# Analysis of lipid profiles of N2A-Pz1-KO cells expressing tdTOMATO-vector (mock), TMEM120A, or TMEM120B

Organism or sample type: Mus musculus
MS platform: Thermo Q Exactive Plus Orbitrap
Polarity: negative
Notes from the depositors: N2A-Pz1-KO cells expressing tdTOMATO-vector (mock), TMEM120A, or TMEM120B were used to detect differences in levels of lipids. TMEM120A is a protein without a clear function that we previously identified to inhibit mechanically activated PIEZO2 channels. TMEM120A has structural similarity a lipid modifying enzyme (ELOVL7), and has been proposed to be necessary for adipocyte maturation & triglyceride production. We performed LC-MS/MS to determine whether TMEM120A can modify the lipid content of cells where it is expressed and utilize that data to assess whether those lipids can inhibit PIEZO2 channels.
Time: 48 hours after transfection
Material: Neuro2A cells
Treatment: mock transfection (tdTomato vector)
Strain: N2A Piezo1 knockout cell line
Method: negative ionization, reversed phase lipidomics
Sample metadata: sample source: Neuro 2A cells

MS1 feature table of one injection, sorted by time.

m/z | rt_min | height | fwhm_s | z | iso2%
261.024 | 12.71 | 5.3e4 | 8 | - | -
821.583 | 12.71 | 4.5e4 | 8 | - | -
999.543 | 12.71 | 1.2e5 | 6 | 1 | -
893.557 | 12.71 | 1.1e5 | 10 | - | -
792.520 | 12.71 | 1.1e5 | 10 | - | -
718.504 | 12.71 | 9.6e4 | 11 | - | -
847.555 | 12.71 | 9.6e4 | 13 | - | -
979.557 | 12.71 | 5.9e4 | 5 | - | -
735.521 | 12.71 | 5.5e4 | 8 | - | -
690.436 | 12.71 | 4.6e4 | 19 | - | -
475.344 | 12.71 | 4.1e4 | 17 | - | -
722.507 | 12.72 | 2.3e5 | 10 | 1 | -
808.573 | 12.72 | 1.3e5 | 12 | - | -
749.537 | 12.72 | 1.2e5 | 2 | - | -
959.526 | 12.72 | 6.4e4 | 12 | - | -
634.445 | 12.72 | 4.7e4 | 6 | - | -
803.507 | 12.72 | 4.6e4 | 7 | - | -
897.552 | 12.73 | 1.9e5 | 11 | 1 | -
881.556 | 12.73 | 7.0e4 | 9 | - | -
323.295 | 12.74 | 2.8e5 | 13 | 1 | -
801.558 | 12.74 | 1.1e5 | 12 | - | -
951.562 | 12.74 | 8.0e4 | 11 | 1 | -
273.976 | 12.74 | 5.5e4 | 21 | - | -
671.465 | 12.75 | 1.8e5 | 15 | - | -
746.506 | 12.75 | 6.3e4 | 5 | - | -
1123.714 | 12.76 | 1.0e5 | 7 | 1 | -
765.506 | 12.76 | 8.4e4 | 10 | 1 | -
257.240 | 12.76 | 6.5e4 | 4 | - | -
958.522 | 12.76 | 6.3e4 | 16 | - | -
766.563 | 12.76 | 5.5e4 | 10 | - | -
842.520 | 12.76 | 5.0e4 | 8 | - | -
738.485 | 12.77 | 1.4e5 | 10 | - | -
501.358 | 12.77 | 9.6e4 | 12 | - | -
911.526 | 12.77 | 8.9e4 | 8 | 1 | -
744.519 | 12.77 | 8.1e4 | 11 | - | -
809.576 | 12.77 | 6.2e4 | 10 | - | -
823.591 | 12.77 | 6.1e4 | 8 | - | -
1063.691 | 12.77 | 6.1e4 | 10 | - | -
734.499 | 12.77 | 5.5e4 | 8 | - | -
785.519 | 12.77 | 2.2e5 | 16 | - | -
361.311 | 12.77 | 9.9e4 | 11 | 1 | -
926.537 | 12.77 | 8.9e4 | 8 | - | -
830.574 | 12.77 | 4.9e4 | 8 | - | -
986.782 | 12.77 | 4.9e4 | 8 | - | -
1025.559 | 12.78 | 2.1e5 | 8 | 1 | -
605.455 | 12.78 | 1.1e5 | 12 | 1 | -
622.372 | 12.78 | 1.1e5 | 13 | - | -
408.299 | 12.78 | 9.9e4 | 9 | - | -
919.510 | 12.78 | 7.1e4 | 6 | - | -
810.648 | 12.78 | 6.9e4 | 11 | - | -
346.177 | 12.78 | 6.3e4 | 3 | - | -
905.559 | 12.78 | 5.8e4 | 12 | - | -
1107.562 | 12.78 | 4.3e4 | 6 | - | -
748.571 | 12.79 | 2.9e5 | 12 | - | -
565.348 | 12.79 | 7.9e4 | 6 | - | -
794.557 | 12.79 | 7.3e4 | 9 | - | -
1005.572 | 12.79 | 5.9e4 | 12 | 1 | -
241.145 | 12.79 | 5.8e4 | 11 | - | -
872.565 | 12.79 | 4.5e4 | 9 | - | -
864.502 | 12.80 | 1.5e5 | 11 | 1 | -
257.240 | 12.80 | 8.8e4 | 4 | - | -
927.540 | 12.80 | 6.3e4 | 13 | - | -
650.403 | 12.80 | 5.6e4 | 33 | - | -
745.521 | 12.80 | 4.7e4 | 10 | - | -
992.560 | 12.80 | 4.6e4 | 23 | - | -
233.103 | 12.80 | 4.5e4 | 8 | - | -
361.277 | 12.80 | 4.1e4 | 7 | - | -
505.332 | 12.80 | 4.1e4 | 4 | - | -
825.549 | 12.81 | 5.6e4 | 11 | - | -
233.045 | 12.81 | 5.2e4 | 5 | - | -
920.513 | 12.81 | 4.7e4 | 14 | - | -
775.512 | 12.81 | 4.5e4 | 6 | - | -
283.112 | 12.81 | 4.4e4 | 20 | - | -
746.508 | 12.82 | 1.1e5 | 9 | - | -
822.588 | 12.82 | 1.0e5 | 10 | - | -
749.574 | 12.82 | 1.0e5 | 5 | - | -
795.540 | 12.82 | 7.4e4 | 8 | - | -
666.398 | 12.82 | 7.3e4 | 5 | - | -
823.535 | 12.82 | 7.2e4 | 24 | - | -
695.467 | 12.82 | 6.6e4 | 12 | - | -
945.512 | 12.82 | 4.9e4 | 5 | - | -
564.344 | 12.83 | 2.1e5 | 12 | - | -
233.155 | 12.83 | 1.4e5 | 9 | - | -
822.532 | 12.83 | 8.4e4 | 5 | - | -
371.297 | 12.83 | 4.3e4 | 4 | - | -
407.295 | 12.84 | 2.6e5 | 11 | - | -
787.551 | 12.84 | 2.6e5 | 14 | - | -
1029.571 | 12.84 | 1.1e5 | 3 | - | -
859.607 | 12.84 | 7.6e4 | 14 | 1 | -
661.464 | 12.84 | 6.4e4 | 10 | - | -
756.566 | 12.84 | 5.3e4 | 9 | - | -
735.433 | 12.84 | 2.3e5 | 10 | 2 | -
889.564 | 12.84 | 1.8e5 | 5 | - | -
865.565 | 12.84 | 1.6e5 | 15 | - | -
439.415 | 12.84 | 5.5e4 | 12 | - | -
1027.564 | 12.84 | 4.6e4 | 7 | - | -
1049.558 | 12.85 | 2.1e5 | 10 | 1 | -
566.479 | 12.85 | 1.3e5 | 9 | - | -
591.478 | 12.85 | 6.4e4 | 8 | 1 | -
820.573 | 12.85 | 5.8e4 | 19 | - | -
